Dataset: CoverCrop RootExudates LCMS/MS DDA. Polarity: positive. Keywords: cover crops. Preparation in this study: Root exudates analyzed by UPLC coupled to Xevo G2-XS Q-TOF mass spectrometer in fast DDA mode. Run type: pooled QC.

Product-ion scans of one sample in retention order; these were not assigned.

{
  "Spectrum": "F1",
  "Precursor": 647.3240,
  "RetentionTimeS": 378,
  "mass_to_charge": [487.2621,420.2094,524.0243,460.0525,380.8983,589.2681,491.1841,637.9977,184.0837,478.3608,397.3276,459.1184,565.2198,486.1185,476.2149,493.1860,625.2192,457.2274,458.2648,492.2183,510.3980,596.9556,189.1193,526.9518],
  "int": [999,718,531,479,447,427,364,354,343,333,312,312,312,302,291,291,291,281,281,281,281,281,271,271]
}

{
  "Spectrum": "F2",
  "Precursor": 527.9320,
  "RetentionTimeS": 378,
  "mass_to_charge": [443.2444,358.7485,273.1651,379.7863,486.1894,105.0359,297.1680,100.0754,493.1595,177.1136,249.0282,135.1202,393.2078,384.1888,102.0635,470.0003,375.1989,407.1357,343.0917,512.3699,251.1145,357.0652,471.1812,510.2345],
  "int": [999,874,846,791,735,680,680,624,611,582,569,541,513,500,485,485,458,458,444,430,416,416,416,416]
}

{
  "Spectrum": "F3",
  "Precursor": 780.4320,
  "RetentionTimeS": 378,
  "mass_to_charge": [780.4388,685.9095,428.8331,535.2876,549.2040,588.6961,675.6535,572.2620,772.0690,579.2817,632.3564,451.2117,639.1033,358.1256,598.7677,708.8189,617.0352,738.5161,225.0710,265.1306,669.2322,293.9700,440.2354,584.8867,623.4646,314.1596,762.3138,720.5714,721.3404,753.8547,771.5479,497.7751,602.4284,759.7056],
  "int": [999,30,20,17,16,16,16,15,15,14,13,12,11,11,11,11,11,10,10,9,9,9,9,9,9,9,9,8,8,8,8,8,8,8]
}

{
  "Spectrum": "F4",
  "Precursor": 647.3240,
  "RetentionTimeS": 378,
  "mass_to_charge": [277.0936,249.1368,630.3935,260.1646,531.4285,431.5052,598.0720,91.0629,597.1257,377.2347,268.2183,432.2032,252.1255,373.9881,256.0757,563.3047,55.0574,495.2517,533.0735,464.2648,308.1366,483.3179,576.2896,161.0882,227.2292,320.2263,475.3577,542.8189,565.1249,533.6044],
  "int": [999,455,448,388,365,343,328,321,313,306,298,298,276,276,269,266,261,254,254,246,239,231,209,201,201,201,201,201,201,194]
}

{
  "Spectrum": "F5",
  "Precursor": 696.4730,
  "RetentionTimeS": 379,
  "mass_to_charge": [405.2466,408.1780,507.1269,667.0848,397.1325,382.1671,366.0776,211.1003,678.3870,378.1798,406.3488,512.1121,640.9534,679.7198,137.0538,418.3278,680.2542,236.0553,576.5947,328.1606,601.8497,270.0627,284.2364,445.1951,473.2105,615.1127,660.4711,536.1949,571.8995,620.1703,338.2764,531.6606,600.2641,582.7102],
  "int": [999,618,618,607,535,523,511,488,488,464,416,416,416,416,393,393,393,381,369,357,357,345,345,345,345,345,345,321,321,321,309,309,309,297]
}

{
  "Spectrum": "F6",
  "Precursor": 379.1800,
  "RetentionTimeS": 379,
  "mass_to_charge": [252.2158,238.1958,237.1999,126.1283,237.1923,251.2284,319.1960,239.1983,273.1756,150.0706,333.1760,155.1191,291.2036,192.0430,251.2090,363.1751,339.1819,100.1143,109.0747,249.1260,279.1667,334.1979,241.1367,169.1223,199.0329,219.0726,220.1698,237.1728,121.0284,239.2139,113.0215,163.1567,204.9883,207.0974,218.1213,261.2067],
  "int": [999,676,589,298,275,230,221,213,204,200,196,191,187,179,179,179,172,170,170,162,162,157,145,140,140,140,140,140,128,119,115,115,115,115,115,115]
}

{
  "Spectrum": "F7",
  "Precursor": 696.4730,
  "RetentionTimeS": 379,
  "mass_to_charge": [660.2930,166.0947,437.2596,367.1535,374.2545,369.1952,688.8106,431.2773,241.1642,367.0797,380.4439,425.7461,531.7545,681.4489,480.8726,615.3268,236.1991,680.4086,517.5323,623.8997,375.2209,491.2841,339.0498,418.3492,419.2104,490.8423,609.2200,679.5062,292.0975,520.8642,318.2372,418.3237,664.9488],
  "int": [999,514,514,360,345,330,323,316,294,294,286,286,272,264,250,250,242,235,220,220,206,206,198,191,191,191,191,191,184,184,176,176,176]
}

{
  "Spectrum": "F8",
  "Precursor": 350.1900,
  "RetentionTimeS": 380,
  "mass_to_charge": [333.1774,251.0945,114.0939,223.1080,251.1088,223.0965,334.1701,252.0979,237.0796,195.0699,83.0857,181.0531,95.0847,268.2029,293.1762,269.2169,196.1693,224.1096,252.1793,252.1058,233.1388,225.0819,79.0559,132.0928,291.1560,305.2157,155.0744,107.0849,149.1367,119.0900,177.0900,211.0660,221.0824,207.1284,138.1307,169.1480],
  "int": [999,760,174,167,144,136,98,89,70,70,63,49,46,43,42,40,38,34,34,34,33,32,30,30,30,30,29,29,28,26,26,26,25,24,24,24]
}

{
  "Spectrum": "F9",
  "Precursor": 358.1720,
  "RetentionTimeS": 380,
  "mass_to_charge": [121.0287,135.0812,213.0920,259.0952,215.1081,187.1180,241.0853,165.0532,231.1018,217.0878,230.1153,171.0819,317.1912,123.0446,165.0612,173.0961,121.0664,107.0539,173.1030,182.0817,182.0938,189.0931,185.1049,242.0816,230.1327,231.1140,195.0823,121.0723,199.0957,197.0934,107.0457,137.0547,189.1049,93.0731,145.0647,258.0869],
  "int": [999,514,473,302,296,295,201,178,175,173,118,115,106,95,86,81,75,62,61,55,50,45,45,44,43,42,42,41,41,37,35,34,34,31,31,31]
}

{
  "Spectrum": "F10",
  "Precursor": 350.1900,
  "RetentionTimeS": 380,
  "mass_to_charge": [333.1770,251.0954,223.0995,334.1862,334.1739,252.1032,221.0874,83.0871,251.1740,237.0767,263.1915,100.1179,221.1581,114.0895,269.0967,263.1388,93.0754,207.1295,305.1733,264.1517,155.1260,181.0616,93.0705,293.1870,151.1161,55.0556,207.0706,275.1968,263.1031,163.0440,119.0851,97.1052,264.1366,233.1347,107.0928,118.1484],
  "int": [999,953,293,95,70,66,58,56,54,52,46,44,44,43,40,37,35,35,34,34,32,32,31,31,30,30,29,29,28,28,27,27,26,25,25,24]
}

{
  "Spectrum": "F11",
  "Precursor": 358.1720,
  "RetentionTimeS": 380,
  "mass_to_charge": [121.0287,135.0809,213.0917,259.0967,241.0857,215.1067,187.1111,165.0548,173.0969,231.1045,230.1150,182.0805,137.0633,121.0632,171.0794,276.1295,214.0956,107.0489,217.0837,189.0916,188.1085,215.1165,197.0960,260.0987,123.0441,217.0961,136.0836,185.0957,122.0299,276.1161,147.0446,199.0745,122.0380,161.0933,121.0700,83.0865],
  "int": [999,741,577,375,359,279,274,251,207,190,177,141,100,97,90,90,77,75,66,64,64,63,62,60,57,53,48,48,46,46,41,41,39,38,38,37]
}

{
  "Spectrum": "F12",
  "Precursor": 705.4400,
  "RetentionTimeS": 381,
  "mass_to_charge": [375.2142,705.4424,376.2167,349.2184,667.9823,531.3395,494.2970,349.2048,570.3297,402.1089,353.2374,336.2225,480.6678,573.2486,591.2111,623.9375,519.0931,537.2623,604.9471,656.4409,634.3804,373.1690,565.2980,350.1892,378.0959,561.2674,589.6883,631.6779,368.1023,688.4039,487.4683,515.1514,333.8949,469.2501,562.4069,222.1095],
  "int": [999,245,85,68,63,55,51,51,45,44,42,41,41,38,38,38,36,36,36,36,35,34,34,33,33,33,33,33,31,31,30,30,29,29,29,28]
}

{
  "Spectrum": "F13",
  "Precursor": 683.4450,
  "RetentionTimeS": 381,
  "mass_to_charge": [353.2223,354.2167,354.2393,235.1247,335.2049,643.3529,565.3577,548.3160,471.8194,336.2009,300.2427,362.1472,580.2830,317.1998,519.8690,595.3181,537.3951,208.0575,214.0703,322.2266,394.1857,534.1235,580.8853,414.1691,506.2206,574.3443,599.1053,623.1458,375.2356,565.1086,565.4335,602.9366,666.4431,675.9737],
  "int": [999,160,145,125,90,90,67,66,53,50,41,36,34,33,33,33,31,30,30,29,29,29,29,28,28,28,28,28,27,27,27,27,27,27]
}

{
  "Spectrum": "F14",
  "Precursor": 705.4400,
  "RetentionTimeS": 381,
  "mass_to_charge": [375.2130,158.1058,665.1658,687.3732,417.0612,420.7417,684.3251,562.1832,423.1906,423.0358,152.0618,251.0895,584.3851,153.0900,679.3578,688.3033,697.9781,647.8741,159.0816,468.3488,653.4468,684.7917,192.0742,207.1095,368.7186,689.2211,333.1242,376.2239,687.7993],
  "int": [999,459,415,303,245,205,196,169,160,152,129,120,120,116,116,116,116,111,107,107,107,107,103,103,98,98,94,94,94]
}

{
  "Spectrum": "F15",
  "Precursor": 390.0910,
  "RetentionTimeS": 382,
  "mass_to_charge": [149.0243,207.0660,297.0385,355.0781,297.0515,189.0497,150.0291,208.0704,204.9845,251.1039,298.0397,369.2033,121.0265,208.0632],
  "int": [999,504,213,105,95,50,49,47,29,26,26,26,22,22]
}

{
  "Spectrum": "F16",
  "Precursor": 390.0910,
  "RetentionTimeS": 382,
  "mass_to_charge": [149.0241,207.0654,297.0395,355.0933,189.0565,355.0761,121.0275,208.0750,150.0261,356.0841,176.1601,251.1039,372.2701],
  "int": [999,399,215,70,58,53,39,35,34,33,32,24,22]
}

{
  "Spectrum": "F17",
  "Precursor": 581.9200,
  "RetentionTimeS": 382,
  "mass_to_charge": [114.0982,425.8373,266.2101,509.4142,581.9134,484.1382,424.8328,562.6245,425.2723,559.4105,389.7036,369.1989,325.0920,424.3373,391.2943,268.2155,444.9101,361.3208,425.3338,69.0738,196.1697,399.4616,304.1208,352.7862,466.2790,184.0768,205.1436,353.3037,409.3191,573.4315,325.2558,508.8943,169.0482,494.9914,542.2082,368.2936],
  "int": [999,886,728,699,479,458,399,381,376,376,370,364,358,352,346,329,329,323,294,270,264,264,252,247,241,236,229,229,229,229,223,223,217,211,211,205]
}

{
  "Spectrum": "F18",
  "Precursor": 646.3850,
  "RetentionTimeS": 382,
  "mass_to_charge": [219.0081,629.3981,638.0122,630.3826,580.4318,205.1004,440.4366,521.8950,177.1139,628.1668,89.0646,344.1595,99.0518,508.4024,630.4791,646.3759,133.0794,347.1903,629.3716,629.4309,291.1391,217.1012,629.7896,100.1091,466.3284,637.9796,625.4726,275.1960,629.1251,252.2342,273.0995,548.2091,411.0391],
  "int": [999,969,755,673,663,646,622,612,520,520,459,459,449,449,449,449,438,438,402,398,367,357,346,336,326,326,306,285,285,275,275,275,265]
}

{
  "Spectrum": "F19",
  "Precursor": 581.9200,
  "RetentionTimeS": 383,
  "mass_to_charge": [114.0944,409.3259,481.8710,561.7844,181.1400,231.1879,452.3780,509.4066,397.3071,397.3331,495.2438,516.4356,442.6581,398.3265,567.9466,359.7873,324.7682,325.7697,369.1934,333.2719,453.3611,209.1770,266.2192,509.9205,284.2342,516.8920,100.1154,346.1479,324.7546,572.9230,260.0712,424.1805,230.1277],
  "int": [999,529,507,444,433,396,396,391,386,360,333,328,317,315,301,296,285,285,270,248,238,233,233,233,222,222,211,211,206,206,201,201,196]
}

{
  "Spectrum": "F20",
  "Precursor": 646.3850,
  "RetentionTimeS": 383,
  "mass_to_charge": [99.0448,629.3732,129.0989,347.2331,381.1734,520.3423,598.1318,568.1330,575.9610,426.3294,534.3721,389.9268,573.8925,630.2042,355.9449,434.3084,489.1997,535.4569,320.1231,541.3280,293.0609,577.1034,266.2038,479.2890,576.9323,604.2543,290.0372,393.3023,501.8181,597.4423,615.3238],
  "int": [999,566,487,469,469,416,363,345,336,327,301,292,292,274,265,265,265,265,256,256,248,248,239,239,239,239,230,230,230,230,230]
}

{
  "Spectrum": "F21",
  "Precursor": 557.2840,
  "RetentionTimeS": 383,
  "mass_to_charge": [228.1716,342.7668,444.8365,433.2607,279.1642,436.2360,486.2617,345.2124,129.0572,458.2741,462.3605,89.0597,418.9948,492.8757,177.1138,196.1736,539.2917,210.1220,458.9951,313.1266,548.4280,156.1364,252.2049,355.3125,397.3087,451.3459,529.0660,100.1132,199.1357,375.0564,469.6633,548.7303,253.0440],
  "int": [999,834,649,608,577,525,412,402,381,381,381,340,340,340,309,309,309,288,288,278,278,268,268,268,268,268,268,257,257,257,257,257,247]
}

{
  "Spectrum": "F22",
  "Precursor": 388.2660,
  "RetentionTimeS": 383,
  "mass_to_charge": [347.2321,114.0927,213.1954,371.1925,148.1223,279.2111,347.1250,266.2144,287.1471,346.2103,353.2362,132.0816,289.2208,301.2629,220.1245,348.2403,100.1075,138.1336,141.1018,175.1152,270.2523,131.1219,348.1960,196.1516,171.0648,163.1485,195.0743,273.0917,318.2451,347.1860,268.2154,323.2330,107.0886,116.0838,126.0956,216.1428],
  "int": [999,895,200,173,154,154,148,139,133,133,133,124,124,124,121,115,109,103,100,94,94,91,91,88,85,82,82,82,82,82,79,79,76,76,76,76]
}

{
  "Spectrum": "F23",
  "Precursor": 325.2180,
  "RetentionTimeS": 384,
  "mass_to_charge": [144.0659,198.1526,144.0718,126.0605,126.0530,226.1422,109.0262,225.1622,98.0640,208.1367,83.0872,173.1377,239.1826,100.1082,145.0656,308.2767,284.1860,180.1393,285.1302,199.1551,163.1106,185.1002,209.1256,172.1176,183.0636,208.1283,121.0686,237.0517,191.1021,221.1530,251.1549,310.1583,130.0777,134.0977,139.1165,151.1501],
  "int": [999,802,401,396,326,321,300,218,199,193,170,157,151,147,135,135,117,109,106,100,96,96,96,93,85,80,77,77,74,74,74,74,72,72,72,72]
}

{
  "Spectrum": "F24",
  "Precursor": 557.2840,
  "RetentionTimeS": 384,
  "mass_to_charge": [245.1919,114.0926,279.1698,184.1413,455.8388,284.1447,429.8203,179.0757,476.0175,487.3541,89.0648,343.1299,467.7157,229.1599,400.7739,315.1398,341.2546,521.1797,388.2156,549.9024,311.1552,326.2439,114.1301,168.1396,324.7425,384.1543,540.3152],
  "int": [999,868,855,749,736,697,657,605,605,565,539,513,513,500,487,473,473,473,434,434,421,408,381,381,368,368,368]
}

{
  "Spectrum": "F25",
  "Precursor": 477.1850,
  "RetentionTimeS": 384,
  "mass_to_charge": [233.0790,114.0928,100.0777,309.2916,477.1866,267.2251,351.1998,459.1960,121.1014,439.9058,406.3388,95.0508,184.1393,281.0831,459.2744,344.3135,233.0677,248.7179,390.3185,459.2343,247.1873,336.1006,434.2453,435.2692,162.0804,237.1124,310.1585,323.0988,417.2150,427.3009,153.0925,212.1629,432.1334,311.2349,459.3488],
  "int": [999,914,544,533,510,500,500,488,477,466,455,433,422,399,388,377,373,366,366,366,333,333,333,333,322,322,322,322,322,322,311,311,311,300,300]
}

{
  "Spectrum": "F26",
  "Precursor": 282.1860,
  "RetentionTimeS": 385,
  "mass_to_charge": [282.1879,235.1060,201.1009,166.1255,145.0779,261.0436,240.0766,137.0284,264.1446,223.1110,119.0462,195.1135,134.1032,221.1008,139.0412,194.0860,237.1338,238.0901,149.1172,236.0911,154.1251,159.0799,136.9898,121.1006,133.1025,137.0976,173.1289,182.1010,218.1051,129.0460,134.0922,135.1198,174.1291,205.1946,239.0806,247.0346],
  "int": [999,774,656,640,622,622,606,555,555,521,505,488,471,454,437,421,421,421,404,404,387,387,370,353,353,353,353,353,353,337,337,337,337,337,337,337]
}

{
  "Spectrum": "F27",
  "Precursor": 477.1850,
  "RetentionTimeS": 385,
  "mass_to_charge": [179.0855,112.1180,383.1740,254.2118,212.1811,231.0613,459.2854,265.1147,425.3463,455.8141,367.2604,391.1464,161.1432,311.1775,271.9534,389.2561,279.2182,153.0312,459.3075,253.1290,313.2743,334.9548,440.1946,225.0950,321.0623,172.0336,391.1941,114.0859,129.0215,391.2287,413.1276,437.1429,343.2314,361.9690,383.1516,437.1858],
  "int": [999,797,733,670,632,607,582,556,544,519,506,481,468,468,455,455,443,417,417,392,392,392,392,382,367,354,354,341,341,341,341,341,329,329,329,329]
}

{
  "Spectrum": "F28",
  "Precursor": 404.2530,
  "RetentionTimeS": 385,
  "mass_to_charge": [179.1197,195.1082,180.1212,195.1193,97.0474,323.2402,387.1864,345.1650,404.2490,135.1237,259.2204,317.1237,271.0849,149.0321,387.1990,114.0945,219.0955,230.1695,256.7367,139.0820,96.0809,119.0899,386.2374,246.1398,194.1296,372.2187,323.1233,259.1104,265.2196,277.1436,251.0898,352.9310,112.1149,162.0992,174.0918,238.1242],
  "int": [999,291,218,210,177,168,165,143,134,132,132,130,127,101,99,93,86,86,86,78,76,73,73,69,65,60,58,56,56,56,54,54,52,52,52,52]
}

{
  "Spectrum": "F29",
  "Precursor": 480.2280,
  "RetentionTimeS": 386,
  "mass_to_charge": [480.2212,463.2560,250.1390,245.2053,268.2144,408.3160,228.1629,114.0907,281.0484,379.2919,166.1220,327.0864,391.1915,269.1471,460.1715,323.7131,359.1336,379.7706,380.7643,436.2699,409.1418,420.3174,398.0948,401.1519,406.1548,145.0211,249.1708,262.0739,293.1263,299.0645,464.1435,273.1480,448.6754,220.1018,289.8674,352.7611],
  "int": [999,625,559,452,436,411,395,370,362,332,313,313,313,304,304,296,296,280,280,272,263,255,247,247,247,239,239,239,230,230,230,222,222,214,214,214]
}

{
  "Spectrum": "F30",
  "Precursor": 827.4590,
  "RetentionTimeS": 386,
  "mass_to_charge": [827.4607,745.1382,649.8642,502.2831,666.3178,822.2750,772.8740,707.1636,497.0723,592.2217,597.2644,753.0276,820.0618,521.1578,660.6566,784.4436,784.9409,819.7952,660.2419,778.4917,89.0618,263.1350,779.1478,472.9780,693.9461,745.8470,353.1590,640.4385,761.1467,133.0836,367.1334,595.2953,814.1498,411.2244,469.3117,517.2659],
  "int": [999,46,34,28,28,22,20,18,17,17,17,17,17,16,16,16,16,16,15,15,14,14,14,14,14,14,13,13,13,13,13,13,13,12,12,12]
}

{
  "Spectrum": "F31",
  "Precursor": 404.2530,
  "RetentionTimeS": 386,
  "mass_to_charge": [179.1171,179.1275,195.1127,318.1143,209.1747,305.1758,295.1324,158.0594,313.2364,97.0423,306.1425,277.1484,303.1642,114.0960,323.1443,306.2025,180.1240,320.1483,112.1145,347.1371,387.2003,97.1058,178.0890,174.0302,97.0356,199.0634,293.1413,220.0508,83.0888,107.0507,129.1124,189.0592,360.3025,317.1002,365.1833,233.1204],
  "int": [999,673,535,273,222,222,201,184,160,157,157,153,153,150,143,140,136,136,130,130,130,123,123,116,112,112,112,109,106,106,102,102,102,99,99,95]
}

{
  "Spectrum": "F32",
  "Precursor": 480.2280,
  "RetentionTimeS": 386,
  "mass_to_charge": [320.1788,462.2564,114.1002,324.7548,471.2456,249.1042,278.1835,398.8449,140.0695,421.2686,310.2548,352.2099,112.1152,141.0530,342.2820,353.0452,381.1462,114.0891,327.9682,353.2415,297.2565,419.2434,366.0633,281.1718,339.7297,172.1328,323.9149,423.2395,443.2624,451.7173,237.0702,274.1543,295.0533,355.1658,463.2259,156.0791],
  "int": [999,966,916,866,849,802,783,716,683,683,633,633,616,616,600,600,600,583,566,550,533,533,500,483,483,466,466,466,466,466,450,450,450,450,450,433]
}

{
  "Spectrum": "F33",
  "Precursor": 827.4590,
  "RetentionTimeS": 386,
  "mass_to_charge": [827.4659,699.6351,806.0981,530.9943,783.5637,621.4479,661.2036,386.1688,611.8115,768.7474,309.1897,346.2083,701.4971,813.0925,177.1184,425.2715,726.6431,791.4759,772.3400,437.2501,669.0074,797.4157,437.2308,507.4177,660.4595,805.7590,809.2869],
  "int": [999,64,58,54,48,41,41,38,36,36,35,28,27,27,26,25,25,25,24,23,23,23,22,22,22,22,22]
}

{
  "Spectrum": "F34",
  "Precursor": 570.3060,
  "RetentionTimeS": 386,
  "mass_to_charge": [553.2250,166.0911,355.0949,413.1396,177.1101,352.9741,389.2078,355.0815,330.1279,420.3267,194.1605,392.2334,529.4100,413.1166,552.2710,484.0898,239.0970,509.3529,89.0566,379.2435],
  "int": [999,615,580,577,542,534,534,521,500,476,465,465,465,441,418,406,383,383,372,360]
}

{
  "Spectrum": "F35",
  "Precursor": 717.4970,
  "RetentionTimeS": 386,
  "mass_to_charge": [717.5063,133.0862,498.3514,582.6386,525.3757,347.2239,581.6946,445.3127,549.4134,115.0487,391.2401,522.6082,674.1780,497.2288,658.2487,195.1270,381.1298,549.0305,584.8456,664.8099,697.0244,682.4002,690.4864,611.8103,696.7546,257.2093,469.1527,588.2192,613.2698,656.6960,141.0651,309.2418,646.1116,459.2098,667.2186],
  "int": [999,32,32,30,24,22,21,20,20,19,19,18,18,18,18,17,17,17,17,17,17,17,14,14,14,13,13,13,13,13,13,13,13,12,12]
}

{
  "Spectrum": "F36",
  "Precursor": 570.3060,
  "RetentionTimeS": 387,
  "mass_to_charge": [570.3052,471.1535,192.0208,219.1142,268.7109,397.1423,384.9299,413.1313,528.9718,550.3298,377.2404,394.1055,397.2572,428.2225,447.2623,414.1231,493.2118,427.1779,436.3229,195.0950,283.1473,330.1204,433.0567,89.0613,249.1845,312.0402,493.0497,505.2448],
  "int": [999,314,273,273,255,227,214,205,182,155,150,150,150,146,146,141,136,132,132,127,127,127,127,118,118,118,118,118]
}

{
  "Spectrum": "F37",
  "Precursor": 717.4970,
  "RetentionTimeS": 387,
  "mass_to_charge": [717.5073,383.8048,712.0443,446.1676,677.7980,359.1609,166.0533,439.1045,676.2882,663.7777,682.4521,559.8932,156.9854,435.1696,480.9584,543.4020,672.4199,683.3846,161.0783,458.0362,464.1822,630.3036,657.2703,667.7877,196.1727,450.0901,700.2485,463.1336,490.8971,589.4163,629.3634,216.1360,574.2290,615.8973,629.8610,682.4039],
  "int": [999,50,44,31,27,26,19,17,17,15,15,14,14,14,14,14,14,14,13,13,13,13,13,13,12,12,12,12,12,12,12,11,11,11,11,11]
}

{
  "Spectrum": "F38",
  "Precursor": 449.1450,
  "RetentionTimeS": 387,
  "mass_to_charge": [339.2304,432.2751,367.2650,227.1340,350.1508,361.2176,354.0857,249.1594,281.0841,449.1413,413.2122,287.0925,193.0474,270.1452,433.3463,413.2348,315.1290,322.1681,210.1566,275.7183,347.2193,124.1174,349.2733,334.1749,210.0997,248.1105,307.2148,403.2148,336.7407,361.8029,366.6512,409.2347,431.1669,139.0850,158.0605,352.2310],
  "int": [999,877,865,804,756,756,658,621,621,575,560,512,500,487,487,475,463,426,414,414,402,390,378,366,353,353,353,341,329,329,329,329,329,317,317,317]
}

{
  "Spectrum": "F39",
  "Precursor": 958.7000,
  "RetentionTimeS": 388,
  "mass_to_charge": [776.3488,893.8539,903.3344,469.3228,632.1321,791.9037,620.8257,805.1310,617.2261,949.7249,809.7278,942.2571,593.8255,748.5246,900.2529,937.2659,487.1534,940.2702,847.9226,864.7964,894.1732,407.1540,436.3264,446.0299,511.1718,533.3004,565.2288,655.0449,862.9671,949.2906],
  "int": [999,590,421,325,325,325,313,313,301,301,289,289,277,277,277,277,265,253,241,241,241,229,229,229,229,217,217,217,217,217]
}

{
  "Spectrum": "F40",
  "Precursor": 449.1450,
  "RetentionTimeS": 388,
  "mass_to_charge": [114.0955,207.0775,77.0460,104.0554,213.2044,171.1501,131.0554,303.1630,187.0705,285.1277,408.9994,201.0925,308.2407,258.0888,351.9956,265.9756,275.2126,284.1970,80.9526,387.2238,278.8614,409.1594,95.0556,235.1391,275.1591,298.1328,350.2494,332.7782,248.1271,325.2725,104.1099,223.1498,223.0927,367.2148,151.0696,156.1430],
  "int": [999,820,594,500,480,415,377,368,358,349,349,339,339,330,330,320,320,311,302,302,292,292,283,283,283,283,283,273,264,264,254,254,245,245,236,236]
}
